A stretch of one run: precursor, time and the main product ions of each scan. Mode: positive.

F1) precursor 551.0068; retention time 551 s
95.0115:20%
157.0186:14%
184.0757:18%
231.0202:14%
234.9160:13%
240.0312:13%
245.9378:19%
249.9857:13%
259.9444:15%
276.8877:16%
389.2744:13%
395.6943:15%
398.2662:21%
399.7102:15%
460.1559:13%
481.0166:17%
491.2959:16%
511.4777:17%
526.9939:52%
527.9965:51%
528.4979:15%
529.4844:19%
529.9943:20%
537.0013:100%
537.5003:26%
538.0051:30%
538.9869:30%
549.2609:15%

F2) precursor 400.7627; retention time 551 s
86.0962:17%
110.0774:15%
126.9585:14%
179.0371:15%
181.0580:17%
184.0748:100%
200.8448:14%
212.0225:16%
212.0545:14%
223.8953:14%
228.0842:16%
263.9002:15%
264.2686:18%
272.0406:15%
274.0178:15%
294.1614:33%
298.1497:14%
327.1978:16%
353.8394:17%
366.9960:18%
371.2671:17%
371.7530:15%
380.2634:21%
380.7470:19%
388.2497:21%
389.2596:40%
390.2410:17%
398.2664:15%

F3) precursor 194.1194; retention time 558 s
115.9621:8%
134.9944:10%
141.9763:19%
144.0262:9%
154.9686:21%
155.0017:6%
167.0602:21%
170.9569:10%
174.1025:14%
175.1118:9%
194.1187:100%

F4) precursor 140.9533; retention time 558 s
117.9819:15%
118.0420:20%
122.0611:10%
123.0795:16%
126.9670:12%
128.9530:13%
140.9503:100%

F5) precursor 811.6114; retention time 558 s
84.0470:5%
86.1007:3%
125.0003:7%
136.0997:3%
146.9832:5%
168.0698:3%
184.0740:100%
185.0770:14%
195.0977:6%
198.9395:3%
246.1302:3%
310.1482:3%
436.2639:3%
479.2393:4%
512.8918:4%
575.5107:3%
596.8005:4%
622.0500:4%
669.7987:3%
750.4404:4%
750.5603:4%
752.2656:3%
778.5352:4%
794.6220:4%
807.5652:7%
808.5881:19%
809.5760:14%
811.6155:3%

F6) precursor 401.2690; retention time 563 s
86.0972:20%
102.0952:15%
149.1334:17%
153.0107:16%
153.9955:15%
157.0102:21%
180.0009:23%
184.0741:100%
200.0280:26%
234.2119:18%
248.0546:18%
264.2693:31%
293.1477:36%
294.1573:37%
322.1837:17%
371.2429:25%
373.2407:22%
379.2489:22%
380.4548:17%
387.7575:33%
388.2590:48%
388.7552:28%
389.2604:83%
389.7627:57%
390.2606:27%
399.2691:34%
399.3129:37%
401.2651:35%

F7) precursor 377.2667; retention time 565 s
109.1026:20%
113.9758:6%
141.1023:10%
184.0761:12%
185.1318:12%
189.0645:11%
215.0907:6%
218.2016:6%
250.9514:3%
253.0596:13%
283.3423:9%
290.7997:14%
299.0691:9%
303.0106:8%
305.9799:12%
329.8846:11%
332.3048:12%
332.9923:10%
336.7911:7%
340.3675:9%
352.8645:12%
363.3194:11%
375.2853:4%
377.2681:100%

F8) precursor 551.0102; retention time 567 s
93.0124:12%
95.0854:14%
115.9622:32%
117.9581:32%
118.9627:26%
153.0939:14%
201.1598:14%
204.1104:13%
245.9349:18%
362.3199:16%
408.0600:18%
441.2737:25%
446.4069:15%
472.0167:15%
472.9906:15%
480.9923:22%
481.4710:13%
488.4646:15%
519.9828:15%
527.4953:15%
527.9850:71%
529.0076:15%
532.0805:13%
536.9983:100%
537.4971:31%
537.9975:21%
538.4911:34%
539.4861:23%

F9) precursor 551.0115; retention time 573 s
76.9313:22%
83.0492:18%
95.0116:16%
111.0440:18%
115.9645:62%
117.9602:26%
133.9799:21%
173.0585:18%
250.9083:16%
257.9386:16%
286.1887:17%
296.1505:24%
357.0880:21%
371.2662:20%
443.7901:16%
454.8831:23%
480.5269:22%
480.9945:23%
496.4786:19%
508.3031:19%
526.4885:17%
527.9964:100%
528.5012:32%
528.9827:47%
536.9976:76%
537.4945:62%
537.9983:50%
540.0052:18%

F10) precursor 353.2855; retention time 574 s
86.0928:4%
117.0736:4%
121.0715:5%
139.0800:4%
140.9864:4%
147.0858:3%
181.0786:3%
183.9722:6%
184.0748:100%
185.0513:3%
185.0808:10%
196.9717:3%
197.0837:4%
197.1094:3%
228.9790:3%
236.2366:10%
239.2396:3%
255.0735:3%
256.2630:6%
264.2690:93%
265.2716:10%
271.1136:4%
277.1286:4%
292.1471:3%
311.1262:5%
331.3021:13%
332.3056:5%
349.3170:9%

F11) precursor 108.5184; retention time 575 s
76.9324:11%
77.0026:8%
87.0061:100%
88.0050:15%
96.0109:34%
97.0095:27%
98.0139:43%
105.0148:11%
105.0380:24%
106.0181:12%
107.0132:12%

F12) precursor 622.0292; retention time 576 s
134.9346:3%
154.0609:3%
162.9057:3%
184.0735:19%
186.9629:3%
197.0881:4%
226.9793:4%
241.9448:4%
243.9404:8%
245.9371:4%
267.9413:5%
268.9573:4%
285.9468:4%
313.9460:4%
315.8776:3%
329.9419:3%
331.9532:6%
362.7590:3%
393.9734:7%
395.9758:4%
455.9915:7%
475.9985:4%
476.9274:3%
502.6642:3%
540.0105:6%
610.6819:3%
620.4846:4%
622.0298:100%

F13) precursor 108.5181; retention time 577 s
75.9461:26%
76.0196:31%
77.9985:36%
86.0048:28%
87.0055:91%
88.0048:39%
95.0115:27%
96.0085:42%
97.0135:84%
98.0149:62%
102.9053:10%
104.0222:33%
105.0399:34%
106.0171:100%

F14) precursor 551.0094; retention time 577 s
80.9506:18%
104.1071:18%
115.9650:40%
119.9572:16%
123.0818:20%
184.0758:50%
223.0910:18%
247.7901:16%
250.8749:22%
268.9315:16%
300.8789:22%
301.8595:16%
302.9286:18%
365.0599:17%
384.2597:20%
412.9360:23%
434.9349:18%
511.8242:17%
519.1139:19%
522.6667:17%
526.4833:18%
526.7804:20%
527.9929:69%
529.1201:18%
530.4976:21%
536.9977:100%
537.9969:17%
540.5378:24%

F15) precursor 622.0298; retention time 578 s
99.0794:3%
104.1095:3%
184.0728:10%
186.9680:3%
227.9225:3%
230.9267:3%
232.9212:4%
244.9425:3%
245.9380:4%
254.9292:3%
267.9404:4%
274.9296:4%
276.9880:3%
287.9507:3%
292.9141:3%
312.9446:3%
324.9785:3%
331.9552:4%
352.9412:3%
371.2603:3%
413.9760:5%
415.9744:4%
477.9935:5%
540.0114:11%
541.0105:3%
557.9894:4%
558.0214:4%
622.0297:100%

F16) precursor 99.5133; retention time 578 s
76.9373:12%
77.9981:10%
79.0005:12%
87.0076:15%
88.0037:86%
94.9512:9%
96.0063:11%
96.0322:4%
97.0102:100%
98.0079:56%

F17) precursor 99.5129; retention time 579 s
79.0006:18%
87.0069:20%
88.0049:59%
89.0014:8%
93.0034:8%
96.0119:12%
97.0104:100%
98.0088:20%

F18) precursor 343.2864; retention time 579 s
76.9998:14%
95.0853:12%
111.0834:11%
114.9461:9%
133.9296:9%
149.1339:11%
150.9837:13%
155.1083:8%
170.9876:11%
174.9514:7%
179.9116:5%
184.0756:100%
192.9652:7%
213.0393:9%
224.1694:7%
234.1401:11%
234.8928:12%
239.0506:13%
240.1048:12%
240.8843:11%
264.2708:35%
301.9350:8%
310.0616:12%
343.2856:27%

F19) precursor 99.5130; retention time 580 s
78.0001:11%
78.9996:11%
79.9971:9%
87.0081:10%
88.0056:62%
88.0253:9%
89.0024:17%
93.0038:9%
96.0107:17%
97.0102:100%
98.0098:46%

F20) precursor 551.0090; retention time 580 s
95.0110:42%
114.9659:16%
133.9804:14%
152.9766:17%
156.8921:18%
238.9536:14%
250.9650:18%
279.1513:15%
319.9254:15%
417.7166:17%
433.9501:18%
466.2246:24%
472.4948:17%
472.7153:17%
480.9871:14%
481.9913:21%
486.1274:14%
525.4911:15%
526.9872:39%
527.9923:100%
528.5438:23%
528.9978:27%
537.0089:70%
537.4976:41%
538.0073:44%
538.4886:15%
545.1137:15%
545.9552:17%

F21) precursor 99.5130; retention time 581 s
76.9336:5%
78.9959:10%
83.9365:4%
87.0030:8%
88.0046:42%
88.9501:6%
96.0034:7%
96.0352:8%
97.0104:100%
98.0079:25%

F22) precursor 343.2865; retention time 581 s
79.0110:8%
86.0988:9%
108.0859:10%
109.0136:11%
137.1286:13%
139.0058:9%
151.9447:7%
159.0530:6%
163.9064:9%
174.9654:19%
184.0754:100%
184.1160:7%
185.0762:15%
186.8988:11%
192.8752:8%
197.8882:7%
203.0574:10%
258.0220:11%
264.2728:59%
265.2652:11%
269.9080:9%
283.2597:8%
294.8357:6%
303.0251:8%
320.9335:10%
337.9245:6%
338.8635:7%
341.2384:8%

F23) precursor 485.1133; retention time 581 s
83.0189:6%
123.0406:6%
153.1328:8%
177.1130:6%
184.0706:14%
184.9493:13%
206.0132:10%
209.0455:8%
214.9544:5%
224.0531:6%
225.0659:6%
238.0292:6%
238.1208:6%
253.1426:7%
263.0561:15%
267.1098:8%
269.0085:6%
295.1515:9%
326.1357:5%
373.0897:7%
375.1823:6%
376.1779:6%
377.2659:5%
379.7687:7%
431.2083:7%
434.2141:6%
435.2084:6%
485.1170:100%

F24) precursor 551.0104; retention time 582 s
135.9769:23%
175.9951:14%
269.8821:15%
318.9584:17%
347.1298:14%
369.2801:14%
375.1739:34%
376.0120:14%
384.7360:16%
393.2654:20%
415.2314:13%
418.1971:20%
424.9814:19%
452.9391:15%
471.9890:17%
481.0002:25%
488.3070:15%
489.3252:19%
490.8773:14%
509.8803:21%
518.5162:17%
527.9968:48%
528.4792:40%
528.9932:30%
537.0015:100%
537.9940:14%
538.4962:14%
539.2784:13%

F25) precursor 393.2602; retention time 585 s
93.0699:16%
95.0873:14%
124.9991:12%
125.0630:12%
136.9275:25%
149.0254:12%
154.0179:12%
162.9449:17%
165.0060:15%
173.0075:13%
184.0758:100%
199.0263:14%
226.0753:13%
228.1851:16%
231.2213:15%
243.9973:14%
265.1387:13%
326.9587:12%
337.1877:12%
339.2734:12%
357.2679:12%
362.7645:22%
371.2637:45%
371.7605:16%
371.9337:17%
380.2682:21%
384.7593:14%
391.2807:12%

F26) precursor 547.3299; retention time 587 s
83.0898:8%
95.0107:10%
115.9598:10%
184.0806:11%
187.0390:7%
203.1062:7%
226.9026:6%
229.9225:6%
263.0497:21%
319.1156:19%
320.1084:9%
329.1937:7%
375.1707:72%
376.0537:8%
376.1729:14%
380.2507:9%
384.2404:6%
385.1733:7%
389.2558:8%
431.2353:35%
432.2384:19%
471.9819:13%
487.2968:100%
488.3005:16%
507.3594:10%
526.6981:7%
526.9992:17%
545.3328:8%

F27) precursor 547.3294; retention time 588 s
97.0672:8%
115.9642:11%
165.0737:9%
177.1011:7%
229.0753:7%
232.1100:8%
236.9524:8%
263.0441:30%
304.9392:8%
319.1152:35%
354.0264:7%
359.7582:8%
371.2679:9%
375.1717:70%
376.1757:19%
384.2762:12%
423.2725:8%
431.2296:25%
432.2350:22%
450.4678:8%
487.2980:100%
488.3021:27%
489.3028:12%
509.2880:12%
528.0101:21%
536.9919:16%
537.9918:9%
545.3585:11%

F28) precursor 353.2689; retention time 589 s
75.0273:3%
86.0967:4%
95.0150:3%
107.0529:3%
117.0699:3%
126.0025:3%
140.9874:6%
143.1446:3%
149.1064:4%
161.0574:3%
171.0122:3%
177.0178:3%
181.0829:5%
184.0744:100%
185.0764:14%
189.0027:3%
192.1090:3%
198.1795:3%
205.2006:3%
262.2512:3%
264.2720:41%
265.2772:4%
286.9223:3%
287.2266:3%
313.2965:3%
338.3459:3%
351.2324:4%
353.2700:32%

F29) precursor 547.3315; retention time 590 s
101.0700:18%
104.1111:18%
124.9986:17%
162.9487:26%
255.9705:21%
263.0483:44%
265.1401:20%
277.1427:18%
294.1513:21%
308.1761:21%
313.2752:23%
314.2788:28%
320.1113:18%
348.9809:22%
371.2531:22%
375.1738:84%
376.1682:23%
387.3382:17%
394.2531:26%
394.7721:19%
431.2335:100%
432.2289:17%
487.2916:94%
488.2898:27%
519.0181:26%
527.9875:26%
537.9941:22%
539.5079:20%

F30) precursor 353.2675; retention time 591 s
77.0059:5%
83.0220:3%
83.0871:10%
86.0967:3%
95.9992:3%
115.9657:5%
124.1118:3%
125.0007:8%
166.0720:7%
169.0148:3%
174.9636:4%
184.0745:100%
185.0774:6%
224.7857:4%
230.1420:5%
236.2343:5%
251.1345:4%
256.2651:4%
264.2711:54%
265.2771:8%
266.2765:5%
268.8158:4%
296.0180:3%
313.2850:4%
331.3068:7%
333.2134:3%
349.3084:4%
353.2670:50%

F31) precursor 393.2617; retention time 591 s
86.0945:21%
95.0875:31%
124.0780:16%
147.1154:13%
171.0124:15%
172.0061:12%
184.0753:100%
194.8702:14%
198.9692:17%
216.9820:13%
218.1812:13%
224.1025:12%
234.0817:17%
252.1209:12%
263.1804:17%
264.2639:14%
265.2705:13%
270.1594:15%
273.0231:21%
293.1635:17%
309.0891:13%
313.2666:19%
327.1513:15%
362.2608:18%
371.2608:21%
371.7594:13%
380.2617:16%
384.2621:20%

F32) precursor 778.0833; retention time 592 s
86.0973:6%
124.9988:5%
156.9397:2%
184.0738:100%
184.1120:3%
185.0762:3%
235.9761:2%
429.9590:3%
693.9831:5%
694.0569:2%
736.0336:6%
756.5677:2%
760.4379:2%
774.5492:2%
774.5900:3%
778.0895:2%

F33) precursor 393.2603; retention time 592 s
99.9900:11%
154.9950:12%
166.0610:11%
168.0076:11%
171.9949:11%
180.9131:12%
180.9548:12%
184.0727:100%
185.0097:12%
185.0778:12%
195.0321:12%
205.0226:13%
209.0672:12%
223.0719:11%
231.1021:19%
239.2160:15%
252.1231:12%
302.1572:13%
311.1761:18%
311.8817:11%
340.1797:12%
359.2898:15%
371.2626:40%
373.2714:12%
380.2651:14%
380.7662:19%
384.2536:13%
391.7273:13%

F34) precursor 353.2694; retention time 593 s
83.0614:3%
96.0856:3%
109.1044:3%
124.0943:3%
125.0006:16%
159.1197:3%
170.9925:3%
183.9957:4%
184.0745:100%
185.0758:8%
191.1841:3%
195.1568:3%
196.0674:3%
233.0642:5%
239.2328:7%
256.2526:3%
262.2583:3%
264.2700:45%
264.9273:4%
265.2720:11%
275.8123:3%
291.8181:3%
313.2911:8%
331.3068:20%
339.8814:4%
343.2932:4%
351.2290:6%
353.2668:4%

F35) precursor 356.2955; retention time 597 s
124.1211:19%
125.0045:16%
147.0811:17%
148.0880:15%
161.0198:16%
184.0730:100%
185.0754:13%
185.1891:13%
186.9272:12%
204.0759:18%
209.1919:17%
213.1060:26%
228.8994:16%
247.2280:15%
249.7835:16%
255.1308:13%
262.2541:33%
295.0999:18%
296.2923:25%
313.2894:21%
314.3070:17%
319.1433:16%
331.3022:31%
332.9679:17%
334.9777:18%
337.2270:17%
349.3216:13%
354.2951:24%

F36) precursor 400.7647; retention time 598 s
85.0977:18%
119.0909:22%
156.0189:17%
171.0992:21%
184.0748:100%
185.0752:20%
208.8580:17%
248.2375:18%
264.2703:16%
283.1199:18%
294.1635:19%
302.1534:22%
304.1438:18%
340.2206:21%
355.8248:24%
362.2396:16%
363.1698:20%
371.2404:31%
371.7532:18%
380.2488:34%
381.2492:20%
387.7578:27%
388.2625:27%
388.7608:17%
389.2235:20%
389.2517:40%
390.2563:42%
390.7672:18%

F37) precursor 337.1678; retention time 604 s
131.0026:7%
140.9862:8%
148.9900:6%
152.9949:6%
153.0215:9%
156.9785:8%
157.0162:7%
170.9721:4%
171.0068:5%
174.9973:6%
176.9885:6%
181.0543:15%
184.0729:4%
184.9880:7%
185.0154:5%
187.0057:5%
189.0068:12%
199.0271:6%
203.0187:6%
211.0301:9%
212.0337:6%
217.0413:6%
225.0476:12%
229.0355:4%
235.0981:9%
239.0563:6%
335.1537:20%
337.1688:100%

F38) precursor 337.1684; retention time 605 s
131.0025:7%
140.9884:10%
153.0187:9%
154.9611:7%
156.9802:9%
157.0194:11%
165.0205:9%
167.0022:7%
167.0390:19%
168.9816:8%
169.0152:10%
170.9983:12%
171.0276:15%
174.9926:18%
180.0399:9%
183.0300:10%
184.9911:17%
185.0134:29%
189.0058:20%
190.9987:7%
203.0199:9%
211.0276:10%
215.0320:8%
229.0407:9%
243.0529:11%
263.1676:7%
283.1042:7%
337.1674:100%

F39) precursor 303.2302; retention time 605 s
94.9451:5%
118.9589:17%
153.9397:10%
155.9637:20%
169.9568:15%
174.8811:14%
179.1047:11%
200.8908:13%
201.8750:12%
203.8754:8%
214.9381:5%
227.1263:17%
236.2380:16%
243.8953:16%
245.1427:16%
251.9109:18%
261.8916:18%
277.8683:13%
281.9125:17%
301.1350:17%
303.2325:100%

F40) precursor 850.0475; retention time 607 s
111.0243:2%
162.9678:3%
175.9905:3%
180.9772:3%
184.0733:40%
185.0787:4%
227.9274:9%
228.9125:5%
243.9391:5%
245.9386:4%
246.9276:3%
257.9940:3%
268.9184:3%
305.9817:6%
393.2634:4%
393.7568:2%
531.6487:2%
546.5494:3%
563.9756:5%
564.9702:2%
655.9563:2%
675.9901:11%
696.9862:2%
751.4198:3%
807.9995:100%
809.0005:21%
836.5983:4%
837.6229:6%

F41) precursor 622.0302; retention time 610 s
81.0346:2%
182.9577:2%
184.0816:2%
227.9277:3%
228.0864:3%
247.9326:5%
258.9844:2%
270.9372:2%
283.0435:3%
285.9600:3%
287.9424:3%
289.9458:2%
290.9216:5%
311.9488:3%
329.9636:5%
331.9430:2%
351.9574:3%
394.9727:2%
413.9832:2%
414.9561:3%
448.7346:2%
478.9726:2%
493.1579:3%
540.0045:14%
541.0492:3%
559.0109:3%
620.5037:4%
622.0322:100%

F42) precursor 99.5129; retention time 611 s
79.0012:18%
79.0224:7%
79.9954:5%
87.0044:10%
87.9859:5%
88.0065:33%
89.0018:21%
96.0129:5%
97.0103:100%
98.0070:11%

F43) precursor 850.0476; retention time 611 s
86.0972:4%
173.9963:3%
176.9944:3%
184.0752:44%
185.9500:4%
227.9248:12%
228.9171:3%
245.9081:3%
245.9385:6%
258.9164:3%
299.9265:4%
317.9423:5%
337.9446:4%
339.9469:6%
340.9240:6%
346.9673:4%
431.9387:5%
502.0259:4%
506.5698:3%
523.9517:6%
563.9574:4%
675.9866:18%
807.8977:4%
808.0048:100%
809.0038:24%
809.9988:5%
836.6110:3%
850.0502:13%

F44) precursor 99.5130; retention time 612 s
78.9992:22%
80.9293:4%
82.9965:6%
88.0042:62%
88.8995:5%
89.0017:26%
90.0073:6%
90.8990:4%
97.0109:100%
97.9537:5%
98.0081:81%

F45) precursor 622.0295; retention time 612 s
99.0401:4%
125.0011:6%
125.9932:4%
140.9947:4%
141.0919:4%
164.9610:5%
168.1859:3%
191.9578:5%
203.0016:4%
212.9140:4%
223.9236:5%
226.9193:4%
245.9389:9%
246.9209:8%
254.9244:4%
267.9395:10%
268.9288:4%
287.9484:7%
289.9561:3%
393.9712:4%
419.2211:4%
426.7225:4%
513.1349:4%
540.0176:10%
558.0239:6%
578.4006:4%
619.3782:4%
622.0331:100%

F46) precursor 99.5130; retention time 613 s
76.9375:4%
79.0003:35%
84.0011:6%
87.0042:5%
88.0049:71%
88.0754:5%
89.0030:19%
94.0062:7%
96.0084:12%
97.0096:100%
98.0077:49%

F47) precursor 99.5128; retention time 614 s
78.9988:28%
79.9987:9%
83.9605:9%
84.9484:5%
87.0048:22%
88.0043:56%
89.0029:9%
92.0084:6%
94.0000:7%
96.0345:6%
97.0099:100%
98.0061:18%

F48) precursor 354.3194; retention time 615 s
75.0223:3%
77.0092:8%
86.0977:5%
102.9737:4%
109.1026:6%
113.9600:3%
121.1027:3%
154.1231:3%
177.1331:3%
184.0733:100%
208.2041:3%
236.2334:9%
239.9211:3%
240.2186:3%
253.2963:3%
256.2719:3%
262.2476:3%
262.2733:7%
264.2715:45%
265.2748:8%
288.2221:3%
310.2030:3%
311.0261:4%
313.2929:4%
325.2010:4%
331.3025:11%
343.2818:5%
354.3179:7%

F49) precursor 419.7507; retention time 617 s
86.0986:23%
104.1046:14%
125.0050:22%
126.0028:11%
130.9994:12%
135.1137:12%
163.0150:17%
169.0271:11%
179.0363:11%
184.0734:100%
185.0112:12%
189.0111:16%
211.0293:28%
219.0398:13%
225.0424:15%
237.0403:14%
250.0604:15%
253.0720:17%
256.0903:11%
334.1802:13%
335.1789:16%
337.1689:38%
339.1706:25%
371.7777:12%
381.7742:13%
389.2537:15%
411.3008:14%
419.7470:20%

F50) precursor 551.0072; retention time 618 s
95.0122:28%
115.9647:21%
124.9965:16%
163.0152:22%
166.9941:16%
216.9513:16%
223.1620:18%
258.0413:17%
306.8523:18%
337.2092:16%
371.1251:20%
373.0848:15%
381.2983:20%
393.2570:19%
398.0075:15%
417.7596:16%
420.7894:17%
430.2746:16%
471.9779:23%
477.3350:16%
480.9908:35%
489.2514:16%
500.5876:18%
528.0035:100%
528.4861:21%
528.9879:53%
536.9946:82%
537.9958:44%

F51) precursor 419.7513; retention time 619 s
86.0671:16%
86.0970:41%
102.0937:16%
124.9985:22%
125.0197:17%
147.0247:16%
163.0157:46%
182.0157:23%
184.0755:84%
185.0095:25%
186.0216:16%
189.0080:51%
195.0547:16%
196.9892:15%
209.0843:22%
214.0480:24%
217.0181:22%
222.9630:19%
226.0474:42%
239.0624:19%
240.0349:19%
334.1757:17%
335.1533:42%
336.1692:19%
337.1699:100%
340.1534:19%
352.1758:38%
389.2607:20%

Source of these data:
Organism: Homo sapiens
Mass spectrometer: maXis 4G
Preparation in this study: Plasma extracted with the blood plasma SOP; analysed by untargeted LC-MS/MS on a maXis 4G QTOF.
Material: blood plasma
Clinical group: healthy
Title: Nobel twin study blood plasma
Keywords: blood, serum, twins, NAFLD, Cirrhosis
